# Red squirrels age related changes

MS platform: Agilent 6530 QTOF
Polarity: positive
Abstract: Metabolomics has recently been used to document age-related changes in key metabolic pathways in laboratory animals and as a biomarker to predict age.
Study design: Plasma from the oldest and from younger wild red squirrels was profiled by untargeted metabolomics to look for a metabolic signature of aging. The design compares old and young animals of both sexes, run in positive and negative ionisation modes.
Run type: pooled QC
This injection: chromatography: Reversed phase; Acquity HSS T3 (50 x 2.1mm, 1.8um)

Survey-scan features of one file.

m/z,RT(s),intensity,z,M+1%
561.396,1330,1.4e4,1,32
955.578,1330,7.2e3,1,59
590.322,1330,6.7e3,1,42
556.442,1330,5.6e3,1,33
563.322,1330,3.2e3,-,-
300.633,1330,3.2e3,-,-
979.578,1331,6.4e3,1,59
605.422,1331,5.9e3,1,44
530.793,1331,4.2e3,-,-
456.405,1331,3.7e3,1,33
283.263,1331,1.2e4,-,-
995.610,1331,8.9e3,1,48
786.978,1331,7.1e3,2,71
399.220,1331,4.4e3,1,30
269.247,1331,3.9e3,-,-
795.964,1331,2.9e3,2,72
649.449,1331,2.8e3,-,-
184.073,1331,2.7e3,-,-
515.313,1332,1.1e4,2,62
527.811,1332,1.0e4,-,-
536.301,1332,6.4e3,2,55
774.978,1332,6.2e3,2,65
534.348,1332,6.0e3,-,-
506.292,1332,5.6e3,2,45
258.624,1332,4.9e3,-,-
765.968,1332,4.4e3,-,-
790.479,1332,4.1e3,2,61
240.101,1332,4.0e3,-,-
516.301,1332,3.2e3,-,-
275.634,1332,3.0e3,-,-
762.974,1332,2.7e3,-,-
783.965,1332,2.5e3,2,71
276.634,1332,6.0e3,2,25
535.318,1332,3.5e3,-,-
280.652,1332,2.5e3,-,-
454.294,1333,1.4e4,1,29
463.305,1333,9.2e3,1,31
476.283,1333,3.5e3,-,-
868.565,1333,2.6e3,-,-
530.323,1333,1.3e4,1,32
393.233,1333,6.8e3,-,-
373.236,1333,4.2e3,-,-
576.278,1333,3.2e3,-,-
558.309,1333,3.1e3,-,-
273.648,1333,2.4e3,-,-
507.330,1334,1.3e4,-,-
410.259,1334,5.4e3,-,-
600.282,1334,3.2e3,-,-
297.242,1334,3.2e3,-,-
249.151,1334,3.9e3,-,-
158.999,1334,2.4e3,-,-
551.354,1335,1.2e4,-,-
415.318,1335,1.1e4,1,30
475.314,1335,2.4e3,-,-
145.955,1335,1.0e4,-,-
292.655,1335,8.5e3,-,-
437.305,1335,6.2e3,-,-
335.254,1335,3.1e3,-,-
167.012,1335,3.1e3,-,-
510.352,1335,2.4e3,-,-
595.381,1336,1.1e4,1,39
347.258,1336,1.1e4,1,29
141.959,1336,8.4e3,-,-
99.969,1336,8.4e3,-,-
331.227,1336,8.3e3,-,-
140.995,1336,7.9e3,-,-
309.239,1336,6.8e3,1,28
382.293,1336,5.6e3,-,-
305.246,1336,5.6e3,-,-
333.243,1336,4.8e3,-,-
590.424,1336,4.6e3,-,-
504.313,1336,4.5e3,1,50
357.238,1336,4.0e3,-,-
116.986,1336,3.8e3,-,-
101.965,1336,3.5e3,-,-
142.990,1336,3.4e3,-,-
126.985,1336,3.2e3,-,-
293.240,1336,3.2e3,-,-
403.223,1336,3.1e3,-,-
529.357,1336,2.8e3,-,-
182.983,1336,2.8e3,-,-
468.355,1336,2.5e3,-,-
110.009,1336,2.4e3,-,-
639.408,1336,1.1e4,1,34
299.258,1336,9.8e3,1,24
329.179,1336,5.3e3,-,-
363.254,1336,4.8e3,-,-
634.453,1336,4.5e3,-,-
678.477,1336,3.4e3,-,-
466.309,1336,2.4e3,-,-
683.432,1337,9.6e3,1,35
417.329,1337,5.6e3,-,-
727.460,1337,5.2e3,1,50
586.306,1337,3.0e3,-,-
581.288,1337,2.7e3,-,-
295.647,1337,2.4e3,-,-
276.634,1337,1.5e4,2,26
570.355,1337,1.5e4,1,33
765.986,1337,1.3e4,2,85
297.147,1337,1.2e4,2,31
277.632,1337,6.4e3,2,41
522.796,1337,5.3e3,-,-
580.294,1337,5.3e3,-,-
275.634,1337,5.2e3,-,-
298.144,1337,4.9e3,-,-
523.798,1337,4.7e3,-,-
534.305,1337,4.4e3,-,-
599.439,1337,3.5e3,1,40
526.799,1337,3.5e3,-,-
598.268,1337,3.2e3,-,-
592.328,1337,3.1e3,-,-
525.300,1338,1.5e4,2,52
771.962,1338,1.4e4,2,87
771.476,1338,7.2e3,-,-
770.963,1338,6.3e3,-,-
770.462,1338,3.5e3,-,-
478.326,1338,6.4e3,-,-
990.120,1340,2.5e3,-,-
775.982,1340,7.3e3,2,88
971.606,1340,6.2e3,1,52
611.309,1340,3.6e3,1,51
494.290,1340,3.5e3,-,-
997.631,1340,3.5e3,-,-
784.968,1340,3.4e3,2,78
778.990,1340,3.4e3,2,78
655.335,1340,3.2e3,-,-
417.752,1340,3.0e3,-,-
975.639,1341,8.3e3,1,53
787.983,1341,7.9e3,2,95
476.275,1341,6.8e3,-,-
528.821,1341,5.8e3,2,51
537.308,1341,4.1e3,2,64
468.348,1341,3.8e3,-,-
277.135,1341,3.8e3,-,-
796.971,1341,3.7e3,2,92
538.303,1341,3.1e3,-,-
297.646,1341,3.0e3,-,-
507.814,1341,2.4e3,-,-
502.306,1341,5.2e3,-,-
790.991,1341,3.6e3,2,95
800.987,1341,3.0e3,2,94
297.239,1341,2.8e3,-,-
267.793,1341,2.4e3,-,-
549.325,1342,8.6e3,-,-
549.806,1342,5.2e3,1,49
302.640,1342,4.3e3,2,38
580.304,1342,3.9e3,-,-
813.490,1342,3.4e3,-,-
551.318,1342,3.4e3,-,-
301.642,1342,8.9e3,2,39
565.328,1342,7.8e3,2,62
307.198,1342,3.6e3,-,-
300.641,1342,3.4e3,2,48
329.176,1342,2.8e3,-,-
584.310,1342,2.6e3,-,-
576.297,1342,2.4e3,-,-
630.308,1342,2.4e3,1,54
534.351,1343,1.1e4,-,-
341.266,1343,8.8e3,1,24
484.435,1343,6.3e3,1,39
299.257,1343,4.4e3,1,24
462.300,1343,3.8e3,1,48
586.310,1343,3.8e3,1,52
595.371,1343,3.6e3,-,-
648.387,1343,3.5e3,-,-
142.990,1343,3.3e3,-,-
329.180,1343,3.0e3,-,-
336.321,1343,2.8e3,-,-
561.305,1343,2.7e3,2,61
304.655,1343,1.2e4,2,40
99.969,1343,9.5e3,-,-
186.981,1343,9.3e3,-,-
321.240,1343,9.0e3,-,-
140.995,1343,8.3e3,-,-
141.959,1343,7.0e3,-,-
335.255,1343,4.8e3,-,-
556.335,1343,4.6e3,-,-
313.641,1343,4.3e3,-,-
168.982,1343,3.2e3,-,-
602.279,1343,2.8e3,-,-
357.241,1343,2.6e3,-,-
626.290,1343,2.6e3,-,-
126.984,1343,2.5e3,-,-
399.304,1343,2.4e3,-,-
411.317,1343,2.4e3,-,-
385.293,1344,1.3e4,1,22
430.313,1344,6.7e3,-,-
305.241,1344,3.7e3,-,-
116.986,1344,3.2e3,-,-
259.206,1344,3.0e3,-,-
283.262,1344,2.7e3,-,-
553.325,1344,5.8e3,2,58
280.262,1344,5.4e3,-,-
562.322,1344,3.1e3,-,-
612.321,1344,2.8e3,-,-
538.314,1344,2.6e3,-,-
343.193,1345,1.2e4,1,21
473.346,1345,8.4e3,-,-
288.641,1345,7.9e3,-,-
533.837,1345,3.4e3,-,-
